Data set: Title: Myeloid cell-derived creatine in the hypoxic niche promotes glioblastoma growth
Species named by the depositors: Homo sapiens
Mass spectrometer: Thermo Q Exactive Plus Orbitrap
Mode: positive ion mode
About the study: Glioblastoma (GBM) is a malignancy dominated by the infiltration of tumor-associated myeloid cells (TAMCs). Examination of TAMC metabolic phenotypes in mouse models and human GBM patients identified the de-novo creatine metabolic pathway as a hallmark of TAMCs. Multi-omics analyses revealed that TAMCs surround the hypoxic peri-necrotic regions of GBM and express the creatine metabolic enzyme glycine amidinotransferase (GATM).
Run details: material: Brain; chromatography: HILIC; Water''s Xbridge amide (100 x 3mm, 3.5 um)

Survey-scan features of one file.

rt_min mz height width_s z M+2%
11.35 239.9831 1.5e5 8 - -
11.35 122.9643 1.4e5 29 - -
11.35 226.9879 1.3e5 8 - -
11.35 283.1262 1.2e5 16 - -
11.35 187.9988 1.2e5 16 - -
11.35 446.2604 1.2e5 16 - -
11.35 161.9927 1.1e5 23 - -
11.35 186.1488 9.4e4 88 - -
11.35 584.2664 9.1e4 12 - -
11.35 302.1704 8.3e4 8 - -
11.35 135.0028 6.4e4 14 - -
11.39 297.1418 1.4e6 12 1 -
11.39 128.9535 1.2e6 14 - -
11.39 202.9693 8.4e5 21 - -
11.39 359.1922 7.1e5 14 1 -
11.39 313.1157 3.7e5 16 - -
11.39 62.9819 3.3e5 27 - -
11.39 319.1237 3.0e5 12 1 -
11.39 106.9715 2.6e5 25 - -
11.39 206.0273 1.5e5 39 - -
11.39 215.2230 1.2e5 35 - -
11.39 235.9673 1.2e5 10 - -
11.39 114.0627 1.1e5 12 - -
11.39 359.1239 1.0e5 37 - -
11.39 467.7588 8.6e4 16 - -
11.39 104.0083 8.3e4 19 - -
11.39 187.0454 8.1e4 14 - -
11.39 286.1984 7.0e4 12 - -
11.42 136.0617 6.0e5 80 - -
11.42 445.0245 4.5e5 14 - -
11.42 360.2235 3.6e5 12 - -
11.42 79.0291 2.7e5 237 - -
11.42 218.9432 1.6e5 29 - -
11.42 467.0062 1.2e5 14 - -
11.42 381.1738 1.1e5 8 - -
11.42 114.0696 1.1e5 29 - -
11.42 145.1335 7.5e4 25 - -
11.42 77.0426 6.5e4 16 - -
11.45 423.0425 1.3e6 16 1 -
11.45 146.1651 1.0e6 39 - -
11.45 144.9274 6.7e5 31 - -
11.45 203.2230 5.7e5 37 1 -
11.45 266.1234 5.3e5 16 1 -
11.45 304.0165 3.6e5 16 - -
11.45 351.0286 3.3e5 16 - -
11.45 287.1712 2.3e5 16 - -
11.45 132.0967 2.3e5 58 - -
11.45 480.2737 1.8e5 14 - -
11.45 460.9986 1.8e5 12 - -
11.45 319.9906 1.8e5 16 - -
11.45 473.2641 1.6e5 47 - -
11.45 290.1345 1.5e5 17 - -
11.45 154.0586 9.1e4 33 - -
11.45 367.0026 7.2e4 10 - -
11.45 325.9981 5.4e4 8 - -
11.48 298.1758 2.4e6 16 1 -
11.48 261.1444 1.4e6 16 1 -
11.48 282.0347 1.1e6 16 1 -
11.48 279.1450 3.8e5 23 - -
11.48 160.9013 1.8e5 35 - -
11.48 180.0865 1.4e5 33 - -
11.48 317.1815 1.3e5 14 - -
11.48 245.1494 1.2e5 35 - -
11.48 138.1025 1.2e5 25 - -
11.48 227.1389 9.1e4 45 - -
11.48 373.0108 8.5e4 12 - -
11.48 262.0921 8.1e4 21 - -
11.48 286.1393 5.9e4 14 - -
11.52 329.0468 1.5e6 16 1 7
11.52 136.9401 5.4e5 45 - -
11.52 298.0086 3.6e5 14 - -
11.52 439.0164 3.0e5 14 - -
11.52 129.1386 1.4e5 37 - -
11.52 358.1968 1.3e5 16 - -
11.52 161.1283 1.1e5 33 - -
11.52 316.1499 1.1e5 16 - -
11.52 242.0423 1.0e5 14 - -
11.52 254.1499 1.0e5 19 - -
11.52 268.1654 1.0e5 14 - -
11.52 61.0286 7.2e4 74 - -
11.52 407.2033 6.1e4 10 - -
11.52 208.0750 5.3e4 19 - -
11.55 370.0519 5.5e5 19 - -
11.55 78.9557 4.0e5 39 - -
11.55 579.2930 3.7e5 14 2 -
11.55 310.1507 1.3e5 16 - -
11.55 376.0902 1.1e5 14 - -
11.55 290.0844 9.6e4 25 - -
11.55 124.0393 9.5e4 215 - -
11.55 784.4553 8.0e4 16 3 -
11.55 408.0076 6.6e4 16 - -
11.55 172.0716 6.6e4 10 - -
11.55 88.1120 6.5e4 31 - -
11.55 274.1032 6.4e4 12 - -
11.55 181.1335 5.3e4 19 - -
11.58 341.1565 4.9e5 14 - -
11.58 577.2455 3.2e5 14 - -
11.58 306.0583 1.9e5 19 - -
11.58 285.1425 1.8e5 54 - -
11.58 126.0219 1.7e5 54 - -
11.58 386.0258 1.6e5 12 - -
11.58 176.1393 1.5e5 35 - -
11.58 392.0336 1.3e5 19 - -
11.58 218.1134 1.2e5 10 - -
11.58 233.0784 8.3e4 39 - -
11.58 272.0174 7.1e4 31 - -
11.58 146.9802 5.6e4 19 - -
11.61 114.0913 1.6e6 23 - -
11.61 123.0552 1.2e6 29 1 -
11.61 272.1967 5.0e5 16 1 -
11.61 389.2139 1.8e5 14 - -
11.61 260.1716 1.8e5 18 - -
11.61 122.9454 1.6e5 37 - -
11.61 205.0818 1.4e5 33 - -
11.61 270.1005 1.1e5 12 - -
11.61 138.9382 1.0e5 39 - -
11.61 230.1500 1.0e5 37 - -
11.61 161.0919 9.0e4 12 - -
11.65 203.1390 1.5e6 16 1 -
11.65 132.1070 2.2e5 68 - -
11.65 225.1209 1.8e5 16 - -
11.65 104.1105 1.2e5 12 - -
11.65 96.9218 1.1e5 35 - -
11.65 133.1335 6.1e4 16 - -
11.65 89.0703 5.5e4 33 - -
11.68 130.0863 6.1e5 56 - -
11.68 361.2078 2.0e5 25 - -
11.68 241.0947 1.8e5 16 - -
11.68 140.0017 1.3e5 41 - -
11.68 349.2077 1.2e5 21 - -
11.68 140.0107 1.1e5 14 - -
11.68 199.0390 1.1e5 37 - -
11.68 643.8310 8.4e4 14 - -
11.68 134.9664 8.0e4 18 - -
11.68 142.1226 6.7e4 27 - -
11.68 253.1661 6.2e4 16 - -
11.71 173.0209 2.2e6 14 - -
11.71 191.0662 8.5e5 21 - -
11.71 248.1603 5.8e5 14 - -
11.71 216.9848 4.3e5 18 - -
11.71 206.0774 3.8e5 41 - -
11.71 232.9587 3.7e5 19 - -
11.71 195.0029 3.5e5 18 - -
11.71 241.0494 3.1e5 41 - -
11.71 190.0474 2.8e5 14 - -
11.71 267.0951 2.4e5 14 - -
11.71 389.2391 2.3e5 29 - -
11.71 306.1294 2.3e5 23 - -
11.71 257.0744 2.2e5 16 - -
11.71 333.1400 2.1e5 18 - -
11.71 262.1760 1.4e5 10 - -
11.71 214.0474 1.1e5 10 - -
11.71 277.1505 1.1e5 14 - -
11.71 254.9405 9.6e4 14 - -
11.71 319.1972 9.4e4 18 - -
11.71 248.9326 9.3e4 8 - -
11.71 365.1564 7.8e4 19 - -
11.71 150.9403 7.5e4 25 - -
11.71 196.1080 6.9e4 20 - -
11.71 154.0861 6.9e4 80 - -
11.71 98.0600 6.7e4 35 - -
11.71 179.0637 6.4e4 108 - -
11.71 212.1029 5.6e4 27 - -
11.74 235.0924 2.1e6 14 1 -
11.74 288.2280 3.7e5 14 - -
11.74 368.1425 2.9e5 14 - -
11.74 619.6583 2.6e5 14 3 -
11.74 298.1008 2.0e5 14 - -
11.74 252.1078 1.8e5 18 - -
11.74 332.1448 1.8e5 16 - -
11.74 351.1577 1.7e5 33 - -
11.74 321.1401 1.6e5 12 - -
11.74 384.1163 1.3e5 14 - -
11.74 166.0515 1.3e5 37 - -
11.74 377.1662 1.2e5 19 - -
11.74 318.1292 1.2e5 19 - -
11.74 363.1505 1.2e5 19 - -
11.74 258.0112 8.4e4 10 - -
11.74 98.9841 7.8e4 23 - -
11.74 284.1602 7.5e4 29 - -
11.74 73.0841 6.4e4 49 - -
11.74 118.1226 6.1e4 31 - -
11.74 228.1706 6.0e4 12 - -
11.78 226.1549 8.9e5 18 1 -
11.78 70.0652 6.7e5 8 - -
11.78 158.1651 1.5e5 39 - -
11.78 564.7975 1.3e5 14 - -
11.78 403.2116 1.1e5 12 - -
11.78 314.0747 1.0e5 12 - -
11.78 144.0477 8.5e4 23 - -
11.78 202.1086 7.0e4 31 - -
11.78 208.1332 6.9e4 18 - -
11.78 344.1923 6.3e4 12 - -
11.78 173.0784 5.5e4 21 - -
11.81 276.1189 1.0e6 16 1 -
11.81 263.1118 1.6e5 8 - -
11.81 283.0689 1.2e5 14 - -
11.81 197.1033 9.8e4 35 - -
11.81 241.0795 9.3e4 8 - -
11.81 342.1397 7.1e4 21 - -
